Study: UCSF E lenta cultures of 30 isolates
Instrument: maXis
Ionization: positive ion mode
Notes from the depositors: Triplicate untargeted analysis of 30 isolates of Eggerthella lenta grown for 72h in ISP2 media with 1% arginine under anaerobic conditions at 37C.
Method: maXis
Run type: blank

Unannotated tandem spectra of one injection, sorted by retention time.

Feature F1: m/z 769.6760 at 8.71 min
strong (>30%): 769.6820 197.0107 194.9966 180.9800 179.0018 164.9871
medium (5-30%): 341.1674 309.1660 229.0064 223.0898 214.9872 213.0082 210.9930 198.9939 196.9734 195.9932 181.0897 123.0417

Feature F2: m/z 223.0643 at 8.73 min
strong (>30%): 223.0649 207.0321 191.0029
medium (5-30%): 209.0089 208.0336 207.9829 194.9851 194.0092 183.9612 165.1243 165.0576 164.9461 141.9365 137.9635 135.9854 125.0219 118.9987 95.0853

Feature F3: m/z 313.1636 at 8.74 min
strong (>30%): 313.1624 311.1464 225.0443 223.0627 207.0301 181.0845 123.0434
medium (5-30%): 311.1872 237.1070 209.0175 197.0785 195.1000 183.1007 138.0665 137.0980 137.0608 133.1031 97.0669

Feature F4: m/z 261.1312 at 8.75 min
strong (>30%): 261.1301
medium (5-30%): 239.0406 233.8951 223.0605 220.0956 213.0237 183.1084 181.1047 145.1001 123.0807 113.0615 109.0594 103.0630 99.0802 97.0931 97.0652
weak (<5%): 223.1328 196.0043

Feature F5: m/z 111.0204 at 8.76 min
strong (>30%): 97.0099 88.0041
medium (5-30%): 109.0178 106.0160 101.0131 98.0010 89.0014 84.9937 83.9961 78.9996

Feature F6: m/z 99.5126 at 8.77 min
strong (>30%): 98.0055 97.0103 88.0045 83.0846
medium (5-30%): 96.0103 89.0018

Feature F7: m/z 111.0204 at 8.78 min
strong (>30%): 97.0091 88.0043 78.9990
medium (5-30%): 106.0151 100.0170 98.0055 97.9555 95.0235 93.0021 89.0009 84.9997 83.9964
weak (<5%): 109.0188 99.0017

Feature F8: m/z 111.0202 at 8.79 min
strong (>30%): 106.0154 97.0096 88.0043
medium (5-30%): 109.0183 107.0130 100.0152 98.0038 94.0004 93.0021 89.0015 84.9952 83.9964 79.9981 78.9996
weak (<5%): 90.0020

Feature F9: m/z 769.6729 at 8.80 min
strong (>30%): 769.6738 229.0016 197.0121 194.9948 180.9825 179.0023 164.9861
medium (5-30%): 767.5486 767.4885 767.3966 409.1816 237.1160 214.9831 213.0073 182.9792 179.9991 165.9848 123.0419

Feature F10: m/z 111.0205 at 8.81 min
strong (>30%): 97.0106 88.0043
medium (5-30%): 111.0205 106.0147 100.0123 99.0510 98.0053 93.0012 89.0036 83.9971 79.9966 78.9986
weak (<5%): 109.0225 108.0147 88.0369

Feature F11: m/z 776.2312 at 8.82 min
strong (>30%): 693.9979 445.1210 429.0863 372.1063 371.1028 355.0699 299.0643 297.0785 286.0067 285.0097 281.0521 267.0008 225.0443 223.0648 208.0305 207.0314 149.0433 123.0421

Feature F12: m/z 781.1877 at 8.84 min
strong (>30%): 781.1887 693.9882
medium (5-30%): 779.4136 777.3952 561.9744 419.1948 399.2008 373.0961 371.1134 355.0676 299.0650 269.1310 235.1307 223.0891 179.0648 137.0563 123.0421 113.0589

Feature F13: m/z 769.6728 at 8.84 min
strong (>30%): 769.6795 198.9933 194.9952 180.9806 179.0009 164.9864
medium (5-30%): 255.1177 228.9996 223.0916 213.0076 197.0881 197.0207 196.9798 195.9976 193.0825 176.9872 166.9838 123.0416

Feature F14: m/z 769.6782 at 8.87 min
strong (>30%): 769.6669 194.9980 179.0018
medium (5-30%): 341.1590 267.1214 237.1105 229.0019 223.0960 214.9847 210.9910 197.0072 196.9750 180.9838 180.0008 164.9864 137.0551 123.0430 101.0595

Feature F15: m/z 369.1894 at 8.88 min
strong (>30%): 369.1899 367.1728 355.0743 237.1105 137.0572 123.0443
medium (5-30%): 367.2138 266.9932 253.1047 238.1139 223.1038 221.1087 197.0879 181.0848 164.0826 123.0822 111.0796 95.0845

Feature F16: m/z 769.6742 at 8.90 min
strong (>30%): 769.6691 213.0056 210.9928 197.0136 194.9982 180.9800 179.0011 164.9854 123.0417
medium (5-30%): 237.1102 228.9988 223.0325 214.9913 198.9996 197.0856 180.0018 137.0566 121.1007

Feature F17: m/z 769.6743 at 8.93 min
strong (>30%): 769.6779 197.0134 194.9953 179.0009 164.9855
medium (5-30%): 263.1250 251.1251 239.0892 229.0045 210.9912 196.9780 195.9971 181.0004 180.9790 166.9818 165.9841 137.0574 123.0418

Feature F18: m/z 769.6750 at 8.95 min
strong (>30%): 769.6791 197.0123 180.9810 179.0012 164.9859
medium (5-30%): 451.2234 439.2443 327.1459 229.0017 214.9870 213.0078 196.9769 194.9956 193.0818 181.9846 165.9847 139.0787 123.0414

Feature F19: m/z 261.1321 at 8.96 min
strong (>30%): 261.1328
medium (5-30%): 218.8748 189.0686 171.9507
weak (<5%): 249.9133 241.1570 183.1045 179.9906 156.1126 155.0029 145.0539 142.0784 123.0798 115.0137 113.0577 108.0960 101.0584 87.0414

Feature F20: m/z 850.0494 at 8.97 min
strong (>30%): 808.0024
medium (5-30%): 850.0555 809.0004 675.9764 563.9647 543.9677 455.2368 382.1567 359.9469 325.1615 283.1183 255.1226 251.1230 245.9375 227.9259 209.0774 193.0798 181.0846

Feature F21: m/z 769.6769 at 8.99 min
strong (>30%): 769.6775 194.9973 179.0002
medium (5-30%): 251.1298 237.1480 229.0035 214.9842 213.0051 210.9915 198.9921 197.0135 193.0866 180.9822 180.0007 164.9875 137.0553 123.0444 121.0996

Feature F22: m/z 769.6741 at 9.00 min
strong (>30%): 769.6713 194.9969 179.0022 164.9865
medium (5-30%): 477.2262 329.1537 229.0015 213.0112 209.0780 198.9907 197.0119 181.0850 180.0020 162.9693 153.0511 125.0610 123.0409 111.1208

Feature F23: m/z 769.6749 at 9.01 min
strong (>30%): 769.6771 179.0013 164.9861
medium (5-30%): 767.4683 767.3824 229.0033 223.0930 214.9846 213.0093 198.9912 197.0117 196.9771 195.9947 194.9974 181.0842 180.9988 180.9793 180.0042

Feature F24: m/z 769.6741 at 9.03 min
strong (>30%): 769.6728 179.0002
medium (5-30%): 440.2111 403.1963 249.1118 213.0086 210.9919 209.0787 197.0860 197.0107 196.9780 194.9982 180.9820 180.0018 165.9892 165.0513 164.9851 123.0423

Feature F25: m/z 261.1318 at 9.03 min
strong (>30%): 261.1311
medium (5-30%): 259.1187 218.0777 183.1049 175.0724 142.0790 112.9623 82.0743
weak (<5%): 259.0299 209.1162 205.1207 195.0149 184.0957 97.0647

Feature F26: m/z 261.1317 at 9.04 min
strong (>30%): 261.1316
medium (5-30%): 204.9988 193.0352 175.1026 165.0927 157.9720 155.1049 146.0324 141.0855 119.0483 108.0803 101.9575
weak (<5%): 243.8927 223.0651 194.9427 148.1240 115.0766 111.0462

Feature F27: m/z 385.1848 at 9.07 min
strong (>30%): 385.1829 383.2328 383.2024 383.1724 299.0624 255.1232 225.0414 223.0652 207.0343 197.0796 191.0053 183.0633 137.0578 123.0789 123.0414 99.0430
medium (5-30%): 135.0792 121.0647

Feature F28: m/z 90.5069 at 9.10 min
strong (>30%): 88.5060 88.0049
medium (5-30%): 89.0038

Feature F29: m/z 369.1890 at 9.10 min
strong (>30%): 369.1860
medium (5-30%): 367.1784 367.1251 355.0738 238.1120 237.1027 197.1158 181.1267 181.0908 169.1217 153.0918 137.0599 133.0131 124.0477 123.0815 123.0402 95.0500 81.0318

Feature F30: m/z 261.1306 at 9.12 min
strong (>30%): 261.1317
medium (5-30%): 245.8797 244.2193 233.8975 222.9368 194.8739 173.0926 165.1292 151.0164 135.1169 133.0882 123.0843 119.0900 109.0625 101.0600
weak (<5%): 241.1182 218.9990 194.0161

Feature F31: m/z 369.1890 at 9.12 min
strong (>30%): 369.1892 367.1736 237.1175 137.0606 123.0411 97.0660
medium (5-30%): 367.2108 285.0135 279.1526 267.1277 223.0902 197.0814 193.0850 179.0704 123.0821 119.0849 101.0648 81.0690

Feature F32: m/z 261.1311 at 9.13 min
strong (>30%): 261.1312
medium (5-30%): 241.2155 209.0271 183.1043 163.0087 162.0662 155.1058 147.0815 137.0924 123.1084 101.0644 98.0694 97.0655
weak (<5%): 258.0474 249.9011 215.0467 158.9580 149.0764

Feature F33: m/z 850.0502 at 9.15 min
strong (>30%): 807.9995
medium (5-30%): 850.0491 809.0114 675.9815 655.9771 543.9611 228.9135 209.0772 197.0772 137.0580 123.0423
weak (<5%): 299.9279 247.9324 245.9398 237.1094 236.9658 235.1309 137.0949

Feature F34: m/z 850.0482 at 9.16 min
strong (>30%): 808.0045
medium (5-30%): 850.0560 848.4802 809.0034 675.9822 521.2140 431.9418 319.9322 269.1358 247.9370 245.9346 229.9223 228.9129 227.9287 211.0944 197.0788 179.0681 123.0401

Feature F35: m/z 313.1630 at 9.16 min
strong (>30%): 313.1583 226.0459 181.0849 123.0802 123.0415 79.0555
medium (5-30%): 311.1392 225.0414 224.0882 224.0649 223.0649 209.0118 207.0311 183.0621 167.1102 111.0821 109.1020 93.0630

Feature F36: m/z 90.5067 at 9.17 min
strong (>30%): 88.0033 78.9982
medium (5-30%): 89.0060 79.9979

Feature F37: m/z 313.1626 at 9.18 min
strong (>30%): 313.1620
medium (5-30%): 311.1762 311.1463 299.0613 296.2363 223.0613 207.0311 183.0653 179.1062 139.0754 137.0576 131.0838 123.0405 111.0790 99.0418 97.0663 95.0845 95.0472

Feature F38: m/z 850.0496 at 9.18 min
strong (>30%): 807.9995
medium (5-30%): 850.0613 808.9968 676.9766 675.9826 655.9704 563.9599 533.2549 319.9340 255.1217 245.9355 229.9235 228.9103 227.9234 197.0795 181.0826 137.0582 123.0420

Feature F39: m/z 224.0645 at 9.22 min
strong (>30%): 209.0116 208.0323 207.0329 191.0028
medium (5-30%): 211.0079 193.0014 192.0060 182.9590 177.1272 167.1548 165.1294 161.9743 155.9824 146.0986 135.0789 123.0795 113.0574 109.0633

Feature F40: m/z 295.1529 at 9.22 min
strong (>30%): 295.1485
medium (5-30%): 293.1795 293.1328 283.0307 281.0496 265.0224 248.9872 237.1147 207.0347 187.1107 182.1571 179.1141 165.1652 132.0685 123.0810 109.0997 99.0814 95.0857

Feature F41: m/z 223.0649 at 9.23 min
strong (>30%): 223.0648 207.0333
medium (5-30%): 210.0130 208.0324 200.9698 191.0025 189.0220 184.9869 180.9808 165.0891 164.1420 163.0765 160.9545 159.0004 156.9863 148.9513 137.0119 118.9982

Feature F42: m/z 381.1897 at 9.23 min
strong (>30%): 381.1862 338.3371 195.0982 123.0801 123.0390 109.1018
medium (5-30%): 379.3175 323.1771 255.1250 251.1292 221.0719 209.0795 197.0778 179.1090 163.1210 137.0603 99.0439 97.0693

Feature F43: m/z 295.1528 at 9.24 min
strong (>30%): 295.1500 293.1765 293.1336 283.0320 281.0543 279.2354 237.1079 225.0383 221.1121 195.1061 165.0870 123.0787 109.1021
medium (5-30%): 284.0218 267.0016 181.0829 109.0634 85.0636

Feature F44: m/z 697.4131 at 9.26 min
strong (>30%): 697.4131
medium (5-30%): 409.1835 353.1883 311.2968 251.1241 251.0885 209.0823 195.0669 183.0653 181.0854 137.0985 123.0423 105.0006 99.0463 97.0660
weak (<5%): 469.2704 195.0996 125.0970

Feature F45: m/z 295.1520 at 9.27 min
strong (>30%): 295.1526 293.1331 281.0493 265.0225 248.9930 225.0444 179.0715 123.0454
medium (5-30%): 195.0978 192.1186 181.0830 159.1167 137.0922 125.0204 111.0806 99.0423 97.0640 83.0857

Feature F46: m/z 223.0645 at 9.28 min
strong (>30%): 223.0641 209.0118 207.0366 191.0014
medium (5-30%): 200.9725 192.0002 165.0912 164.9881 162.9644 159.9441 133.0884 130.9644 123.0098 119.9962 109.0664 99.9706 97.0670 91.0591

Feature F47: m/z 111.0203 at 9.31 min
strong (>30%): 97.0097 88.0045 78.9986
medium (5-30%): 109.0182 106.0159 100.0143 98.9953 98.9615 98.0034 89.0012 84.9947 83.9958
weak (<5%): 106.0732 92.9987 91.0050

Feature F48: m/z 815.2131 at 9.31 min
strong (>30%): 355.0716 299.0621 281.0536 149.0460
medium (5-30%): 431.0870 429.0874 400.9845 356.0769 341.0180 300.0554 267.0008 239.0955 225.0477 221.0834 207.0405 167.0545 147.0690 123.0425

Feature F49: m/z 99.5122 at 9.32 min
strong (>30%): 98.0075 97.0101 78.9981
medium (5-30%): 89.0046 88.0044 83.0850 83.0481 79.9960

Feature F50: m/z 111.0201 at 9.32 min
strong (>30%): 97.0096 88.0046 78.9996
medium (5-30%): 109.0183 106.0144 101.0087 100.0115 98.0041 89.0009 83.9965 79.9963
weak (<5%): 98.9568

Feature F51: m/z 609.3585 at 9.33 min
strong (>30%): 609.3639
medium (5-30%): 589.5635 325.1545 307.1547 287.1124 271.1158 199.0589 197.0815 123.1145 113.0615 109.1026 97.0644 95.0814
weak (<5%): 239.1705 211.0999 183.0666 182.9728 150.1385

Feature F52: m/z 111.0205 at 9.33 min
strong (>30%): 98.0031 97.0091 88.0045 78.9988
medium (5-30%): 109.0192 107.0153 106.0141 101.0108 100.0147 98.9967 93.0036 89.0023 84.9938 83.9963 79.9964
weak (<5%): 91.0077 87.0048

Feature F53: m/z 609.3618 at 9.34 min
strong (>30%): 609.3628
medium (5-30%): 607.3221 497.2324 351.1754 335.1853 295.1640 195.0967 179.1054 137.0927 123.0433 113.0618 111.0808 97.0665
weak (<5%): 607.2500 606.4235 379.2086 279.0950 151.1492

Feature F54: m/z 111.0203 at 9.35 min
strong (>30%): 106.0153 98.0062 97.0094 88.0043 78.9989
medium (5-30%): 109.0181 107.0118 100.0138 98.9990 93.0017 89.0022 83.9978 79.9954
weak (<5%): 91.0097

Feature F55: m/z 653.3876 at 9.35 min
strong (>30%): 653.3887
medium (5-30%): 651.3510 345.1569 329.1549 311.2961 307.1618 283.2636 238.1572 211.0928 200.0990 183.1004 181.0784 163.1515 139.0755 123.0403 113.0618 109.1032 97.0668

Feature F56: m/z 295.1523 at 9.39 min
strong (>30%): 295.1509 293.1730 293.1389 283.0322 266.9984 265.0163 179.1059 179.0696
medium (5-30%): 237.1207 233.1150 209.0807 195.0878 193.1584 163.0730 135.0821 123.0431 115.9629 97.0663

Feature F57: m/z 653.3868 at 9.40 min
strong (>30%): 653.3914
medium (5-30%): 650.6661 329.1519 311.1453 255.1181 235.1337 153.0947 137.1004 123.0778 123.0444 117.0556 115.0762 111.0805 109.1040 97.0646
weak (<5%): 650.3336 353.1835 309.1729

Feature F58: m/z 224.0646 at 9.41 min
strong (>30%): 209.0171 208.0335 207.0330 191.0020
medium (5-30%): 210.0164 208.1687 207.1334 182.9750 165.0866 164.9867 162.9707 139.0055 125.0657 124.0835 115.0037 110.1052 97.0725 95.0875

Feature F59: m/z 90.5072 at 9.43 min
strong (>30%): 89.0010 88.0042 83.9968 78.9991

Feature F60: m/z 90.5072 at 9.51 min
strong (>30%): 88.0038
medium (5-30%): 89.0036 78.9937 76.4988

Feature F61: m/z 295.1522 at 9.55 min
strong (>30%): 295.1544 293.1722 293.1333 283.0345 281.0671 277.2172 265.0184 221.1191 178.1278 177.0889 147.1141 137.0949 121.0995 109.1028
medium (5-30%): 222.1245 137.1339 120.0938 119.0847

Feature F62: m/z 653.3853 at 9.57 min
strong (>30%): 653.3925
medium (5-30%): 650.3480 383.2014 367.2048 329.1544 251.1234 221.1181 181.0863 123.1172 123.0821 123.0417 121.1004
weak (<5%): 349.1657 209.1142 193.0854 139.0760 107.0469 97.0642

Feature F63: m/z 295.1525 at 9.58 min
strong (>30%): 295.1504 123.0813
medium (5-30%): 293.1671 293.1371 281.0593 267.0010 255.1252 237.1117 235.1298 235.0983 207.1043 181.0843 179.0657 163.0715 111.0435 109.1003 99.0437 83.0910

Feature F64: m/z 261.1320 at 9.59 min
strong (>30%): 261.1317
medium (5-30%): 200.0995 147.1214 97.0641 95.0838 85.0299
weak (<5%): 233.8971 225.0432 218.0881 191.0634 189.0253 183.0313 160.9847 147.0293 137.0904 132.0859 121.0985 118.0470

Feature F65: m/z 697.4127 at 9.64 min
strong (>30%): 697.4125
medium (5-30%): 695.3206 352.1924 255.1152 223.0923 197.0770 151.1479 149.0991 123.0820 123.0438 115.0752 109.1013 105.0017 101.0570 99.0436 97.0641 95.0871 81.0692

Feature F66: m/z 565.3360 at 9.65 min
strong (>30%): 565.3329
medium (5-30%): 563.2638 341.1663 327.3343 311.1366 310.3138 300.3025 293.1731 282.2823 141.0897 139.0777 123.0766 123.0418 115.0762 111.0820 109.1007 99.0439 81.0720

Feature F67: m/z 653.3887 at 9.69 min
strong (>30%): 653.3901
medium (5-30%): 651.3068 650.3547 341.1613 329.1540 313.1656 311.3055 181.0830 151.1511 139.0744 123.0819 121.1019 115.0728 97.0652
weak (<5%): 651.2633 650.4086 125.0214 109.0655

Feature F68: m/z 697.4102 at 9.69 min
strong (>30%): 697.4130
medium (5-30%): 311.2968 183.1042 176.9856 123.0801 123.0417 113.0614 105.0018
weak (<5%): 381.1881 376.9496 325.1277 307.1826 255.1213 189.9787 129.9576 111.1171 111.0508 85.0637

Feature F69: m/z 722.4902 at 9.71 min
strong (>30%): 664.4672 663.4526 607.4048 496.2714 495.2643 439.2016 383.1462 327.0810 197.0789
medium (5-30%): 719.3705 685.4338 551.3253 351.1814 181.0872 149.0990 131.0766 123.0835 113.0606

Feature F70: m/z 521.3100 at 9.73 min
strong (>30%): 521.3101
medium (5-30%): 518.2786 461.3522 183.0692 179.1060 170.0583 141.0516 140.0426 137.1357 137.0990 127.0752 125.0976 123.0826 123.0419 117.9602 113.0591 111.1165 99.0432

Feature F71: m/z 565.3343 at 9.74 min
strong (>30%): 565.3384
medium (5-30%): 563.2839 325.1611 310.3103 282.2787 281.1382 247.1574 209.0771 183.0976 167.1080 137.0942 137.0598 130.0990 123.0813 123.0415 115.0781 99.0446 97.0671

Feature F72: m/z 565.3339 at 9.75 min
strong (>30%): 565.3327
medium (5-30%): 310.3108 282.2805 271.1692 215.0396 197.0757 181.0853 170.9699 137.0980 135.1170 125.0982 123.1180 121.1007 111.0821 109.1011 99.0448 97.0619 81.0705

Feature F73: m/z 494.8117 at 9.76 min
strong (>30%): 493.2322 489.8094 471.7921 426.8011 381.8015 379.8054 363.7898 255.1223 215.7892 193.0809 181.0847 172.8627 141.0898 123.0811 123.0405 111.0802 109.1029 97.0642

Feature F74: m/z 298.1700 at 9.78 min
strong (>30%): 284.0292 281.0596 280.2351 279.2370 279.1581 255.1210 238.1109 194.1290 153.1284 151.1150 139.0780 123.1180 123.0818 111.0808 109.0998 109.0662 95.0831 93.0695
